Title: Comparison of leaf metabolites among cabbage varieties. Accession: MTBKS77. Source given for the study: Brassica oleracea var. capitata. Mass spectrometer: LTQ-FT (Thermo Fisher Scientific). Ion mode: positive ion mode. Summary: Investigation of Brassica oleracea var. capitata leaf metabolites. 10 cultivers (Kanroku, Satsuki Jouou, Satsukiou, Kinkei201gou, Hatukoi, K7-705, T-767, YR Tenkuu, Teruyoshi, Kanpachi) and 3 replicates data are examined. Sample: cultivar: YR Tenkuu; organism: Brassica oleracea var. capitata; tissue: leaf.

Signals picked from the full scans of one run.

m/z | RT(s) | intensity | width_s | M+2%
195.087 | 1624 | 1.2e4 | 24 | -
1101.765 | 1624 | 1.0e4 | 34 | -
551.853 | 1631 | 1.7e4 | 80 | -
811.878 | 1631 | 8.7e3 | 154 | -
379.043 | 1631 | 7.4e3 | 10 | -
381.035 | 1633 | 3.4e4 | 38 | -
540.928 | 1633 | 6.7e3 | 37 | -
378.017 | 1635 | 7.2e3 | 82 | -
324.206 | 1637 | 8.9e3 | 15 | -
235.173 | 1637 | 6.3e3 | 37 | -
379.029 | 1639 | 1.2e4 | 72 | -
198.185 | 1642 | 1.3e4 | 13 | -
294.264 | 1642 | 7.7e3 | 21 | -
540.622 | 1642 | 5.2e3 | 17 | -
612.289 | 1644 | 1.0e4 | 60 | -
469.339 | 1646 | 8.4e3 | 162 | -
469.362 | 1646 | 6.3e3 | 21 | -
379.044 | 1648 | 5.4e3 | 13 | -
143.118 | 1650 | 1.1e4 | 20 | -
469.347 | 1650 | 9.7e3 | 46 | -
541.281 | 1652 | 2.2e4 | 50 | -
382.029 | 1652 | 2.0e4 | 26 | -
235.185 | 1652 | 6.4e3 | 19 | -
1102.622 | 1655 | 1.3e4 | 86 | -
241.074 | 1655 | 1.3e4 | 40 | -
308.000 | 1656 | 1.5e4 | 40 | -
611.262 | 1656 | 6.9e3 | 36 | -
812.417 | 1660 | 1.5e4 | 44 | -
199.029 | 1660 | 1.2e4 | 34 | -
195.088 | 1660 | 8.7e3 | 13 | -
224.185 | 1662 | 1.9e4 | 67 | -
726.324 | 1662 | 7.0e3 | 23 | -
360.149 | 1662 | 6.3e3 | 23 | -
380.036 | 1664 | 1.6e4 | 53 | -
223.539 | 1664 | 1.2e4 | 42 | -
142.097 | 1667 | 1.1e4 | 29 | -
308.000 | 1669 | 1.6e4 | 23 | -
540.603 | 1669 | 8.5e3 | 20 | -
382.029 | 1673 | 2.0e4 | 13 | -
811.439 | 1673 | 7.6e3 | 42 | -
559.341 | 1673 | 5.9e3 | 19 | -
249.206 | 1679 | 2.1e4 | 77 | -
609.234 | 1679 | 8.2e3 | 167 | -
470.356 | 1682 | 3.1e4 | 252 | -
381.035 | 1682 | 2.6e4 | 31 | -
142.097 | 1682 | 1.2e4 | 25 | -
324.207 | 1682 | 7.5e3 | 15 | -
551.351 | 1684 | 2.4e4 | 15 | -
1141.655 | 1684 | 7.0e3 | 15 | -
382.029 | 1688 | 2.2e4 | 21 | -
143.117 | 1688 | 8.2e3 | 20 | -
379.045 | 1690 | 7.8e3 | 19 | -
391.284 | 1692 | 7.2e3 | 18 | -
381.035 | 1697 | 2.9e4 | 23 | -
308.000 | 1697 | 1.7e4 | 48 | -
1495.769 | 1697 | 1.4e4 | 62 | -
726.326 | 1697 | 1.2e4 | 27 | -
541.281 | 1699 | 2.5e4 | 42 | -
223.539 | 1700 | 1.0e4 | 27 | -
235.173 | 1700 | 6.7e3 | 34 | -
224.185 | 1702 | 1.4e4 | 13 | -
239.212 | 1702 | 8.7e3 | 46 | -
541.274 | 1702 | 7.6e3 | 18 | -
249.202 | 1704 | 4.8e3 | 16 | -
223.534 | 1706 | 7.6e3 | 68 | -
551.351 | 1708 | 2.2e4 | 16 | -
382.029 | 1708 | 2.0e4 | 15 | -
143.118 | 1708 | 9.1e3 | 26 | -
610.273 | 1715 | 2.7e4 | 79 | -
224.185 | 1717 | 1.5e4 | 26 | -
540.604 | 1717 | 1.0e4 | 46 | -
540.621 | 1717 | 8.0e3 | 15 | -
382.029 | 1719 | 2.6e4 | 33 | -
249.206 | 1719 | 1.7e4 | 18 | -
812.419 | 1721 | 1.3e4 | 32 | -
1147.754 | 1721 | 1.2e4 | 51 | -
1101.736 | 1721 | 9.1e3 | 57 | -
612.289 | 1724 | 1.2e4 | 38 | -
198.185 | 1726 | 8.8e3 | 19 | -
360.149 | 1726 | 8.1e3 | 17 | -
541.281 | 1728 | 2.9e4 | 40 | -
309.997 | 1728 | 1.9e4 | 42 | -
142.097 | 1728 | 1.0e4 | 25 | -
249.206 | 1730 | 1.8e4 | 20 | -
379.044 | 1730 | 7.4e3 | 20 | -
381.026 | 1730 | 7.3e3 | 15 | -
469.347 | 1734 | 1.0e4 | 32 | -
308.000 | 1736 | 1.6e4 | 9 | -
810.452 | 1736 | 1.2e4 | 172 | -
199.029 | 1739 | 1.3e4 | 24 | -
235.173 | 1739 | 9.4e3 | 112 | -
540.927 | 1739 | 9.3e3 | 72 | -
1120.647 | 1739 | 5.9e3 | 24 | -
198.185 | 1741 | 9.4e3 | 13 | -
811.439 | 1741 | 6.7e3 | 33 | -
378.017 | 1743 | 6.4e3 | 13 | -
241.074 | 1746 | 1.7e4 | 15 | -
818.412 | 1748 | 2.1e4 | 165 | -
382.028 | 1748 | 2.0e4 | 22 | -
541.613 | 1748 | 1.0e4 | 28 | -
1141.655 | 1750 | 7.4e3 | 20 | -
224.185 | 1753 | 1.7e4 | 36 | -
540.939 | 1753 | 1.2e4 | 11 | -
308.000 | 1755 | 2.2e4 | 26 | -
249.206 | 1755 | 1.8e4 | 23 | -
223.537 | 1755 | 1.1e4 | 71 | -
1495.761 | 1757 | 1.5e4 | 68 | -
540.604 | 1761 | 1.1e4 | 31 | -
198.185 | 1761 | 1.1e4 | 27 | -
382.029 | 1766 | 2.4e4 | 13 | -
812.417 | 1768 | 1.4e4 | 31 | -
249.206 | 1770 | 1.6e4 | 22 | -
469.348 | 1770 | 1.0e4 | 21 | -
1120.647 | 1772 | 7.7e3 | 17 | -
308.000 | 1774 | 1.5e4 | 15 | -
142.097 | 1774 | 1.0e4 | 38 | -
559.341 | 1774 | 8.8e3 | 13 | -
224.182 | 1774 | 6.4e3 | 11 | -
1104.703 | 1776 | 1.6e4 | 13 | -
1123.718 | 1776 | 7.3e3 | 42 | -
611.264 | 1776 | 7.2e3 | 15 | -
493.117 | 1781 | 1.7e4 | 106 | -
495.114 | 1781 | 1.6e4 | 34 | -
612.289 | 1783 | 1.1e4 | 20 | -
1119.766 | 1783 | 6.9e3 | 48 | -
241.074 | 1785 | 1.6e4 | 64 | -
1102.623 | 1785 | 9.8e3 | 64 | -
199.029 | 1787 | 1.2e4 | 36 | -
308.000 | 1789 | 1.7e4 | 17 | -
382.029 | 1792 | 2.0e4 | 9 | -
249.206 | 1792 | 1.8e4 | 11 | -
834.407 | 1792 | 1.0e4 | 30 | -
1118.764 | 1792 | 1.0e4 | 190 | -
376.021 | 1792 | 6.2e3 | 42 | -
727.329 | 1794 | 5.6e3 | 20 | -
391.284 | 1796 | 9.7e3 | 36 | -
540.927 | 1797 | 1.0e4 | 34 | -
382.028 | 1799 | 1.8e4 | 9 | -
540.604 | 1799 | 1.0e4 | 38 | -
1124.601 | 1801 | 1.1e4 | 327 | -
810.954 | 1804 | 9.4e3 | 245 | -
818.412 | 1806 | 2.1e4 | 87 | -
249.202 | 1806 | 5.4e3 | 24 | -
249.206 | 1808 | 2.1e4 | 19 | -
812.419 | 1808 | 1.5e4 | 32 | -
811.902 | 1808 | 1.3e4 | 44 | -
142.097 | 1808 | 1.2e4 | 20 | -
379.043 | 1810 | 8.9e3 | 19 | -
629.260 | 1812 | 2.0e4 | 11 | -
381.035 | 1814 | 2.9e4 | 18 | -
612.289 | 1814 | 1.0e4 | 27 | -
382.029 | 1817 | 2.0e4 | 15 | -
434.202 | 1817 | 1.6e4 | 9 | -
811.401 | 1819 | 3.2e4 | 11 | -
1101.735 | 1819 | 1.1e4 | 20 | -
324.207 | 1819 | 9.6e3 | 15 | -
470.342 | 1819 | 5.3e3 | 29 | -
726.345 | 1821 | 8.0e3 | 36 | -
308.000 | 1823 | 1.6e4 | 15 | -
811.876 | 1823 | 7.6e3 | 95 | -
380.022 | 1825 | 2.4e4 | 976 | -
611.263 | 1825 | 6.8e3 | 91 | -
375.997 | 1825 | 5.0e3 | 17 | -
579.269 | 1827 | 1.0e4 | 20 | -
541.281 | 1829 | 2.3e4 | 76 | -
142.097 | 1829 | 1.2e4 | 40 | -
812.422 | 1829 | 1.2e4 | 13 | -
810.452 | 1829 | 1.0e4 | 124 | -
309.997 | 1832 | 1.5e4 | 96 | -
1104.705 | 1832 | 9.4e3 | 30 | -
315.093 | 1832 | 8.5e3 | 75 | -
1101.762 | 1832 | 6.1e3 | 15 | -
143.118 | 1834 | 9.4e3 | 27 | -
224.185 | 1836 | 1.9e4 | 20 | -
249.206 | 1836 | 1.5e4 | 28 | -
469.339 | 1836 | 9.9e3 | 64 | -
379.043 | 1836 | 9.6e3 | 27 | -
267.236 | 1836 | 6.7e3 | 24 | -
811.439 | 1838 | 1.4e4 | 33 | -
811.919 | 1840 | 3.9e4 | 747 | -
360.150 | 1843 | 9.0e3 | 59 | -
1141.656 | 1843 | 7.9e3 | 38 | -
249.206 | 1844 | 1.7e4 | 8 | -
223.534 | 1844 | 1.1e4 | 29 | -
469.347 | 1844 | 1.0e4 | 17 | -
540.622 | 1844 | 6.1e3 | 37 | -
382.029 | 1846 | 2.3e4 | 29 | -
241.074 | 1848 | 1.7e4 | 25 | -
1124.729 | 1848 | 5.0e3 | 19 | -
308.000 | 1850 | 1.9e4 | 50 | -
843.453 | 1852 | 1.3e4 | 101 | -
540.604 | 1852 | 8.9e3 | 36 | -
541.615 | 1854 | 7.8e3 | 24 | -
379.045 | 1854 | 6.0e3 | 22 | -
1147.754 | 1857 | 9.4e3 | 26 | -
834.909 | 1857 | 5.8e3 | 11 | -
378.017 | 1859 | 7.6e3 | 50 | -
249.206 | 1861 | 1.7e4 | 17 | -
608.267 | 1861 | 1.0e4 | 28 | -
267.236 | 1867 | 8.3e3 | 12 | -
